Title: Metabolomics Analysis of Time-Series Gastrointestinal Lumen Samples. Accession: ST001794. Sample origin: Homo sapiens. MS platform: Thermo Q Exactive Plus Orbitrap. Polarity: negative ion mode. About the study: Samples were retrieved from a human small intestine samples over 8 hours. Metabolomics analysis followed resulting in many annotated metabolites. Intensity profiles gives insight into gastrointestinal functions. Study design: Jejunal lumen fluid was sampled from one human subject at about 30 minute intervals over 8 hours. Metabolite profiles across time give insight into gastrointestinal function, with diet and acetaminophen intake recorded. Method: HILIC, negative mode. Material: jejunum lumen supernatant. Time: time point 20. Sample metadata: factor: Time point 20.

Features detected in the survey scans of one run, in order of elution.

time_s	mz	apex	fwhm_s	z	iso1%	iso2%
360	75.007	8.4e4	15	-	-	-
360	368.964	8.2e4	9	-	-	-
360	265.992	9.2e4	12	-	-	-
360	479.063	3.7e5	8	1	16	2
360	457.081	2.9e5	6	1	12	-
360	114.029	2.7e5	10	1	3	-
360	325.935	1.7e5	11	1	10	87
360	186.027	1.5e5	10	-	-	-
360	229.033	1.3e5	11	-	-	-
360	327.961	7.6e4	11	-	-	-
360	495.037	7.3e4	6	-	-	-
360	353.909	6.5e4	8	-	-	-
361	162.838	5.7e5	12	-	-	-
361	116.927	4.4e5	2	-	-	-
361	250.018	3.4e5	12	-	-	-
361	99.018	1.6e5	11	-	-	-
361	183.015	1.5e5	11	-	-	-
361	140.984	1.1e5	3	-	-	-
361	296.024	1.3e5	12	-	-	-
362	318.006	8.2e4	13	-	-	-
362	185.075	6.4e4	6	-	-	-
363	97.003	4.5e5	1	-	-	-
363	116.927	4.4e5	2	-	-	-
363	548.229	1.4e5	2	1	29	-
363	262.619	1.4e5	2	2	34	-
363	165.018	1.1e5	40	-	-	-
363	187.940	3.4e5	44	-	-	-
364	97.003	4.3e5	2	-	-	-
364	307.977	7.4e4	12	-	-	-
364	285.995	2.1e5	12	1	7	36
364	242.989	6.8e4	13	-	-	-
365	94.979	2.7e5	4	-	-	-
365	328.161	1.7e5	3	2	38	-
365	510.252	8.8e4	2	1	26	-
366	160.841	5.7e5	2	-	-	-
366	338.148	3.4e5	2	1	13	34
366	410.080	3.0e5	3	1	16	-
366	473.144	2.5e5	4	1	22	3
366	182.032	9.0e4	3	-	-	-
366	432.062	8.3e4	2	-	-	-
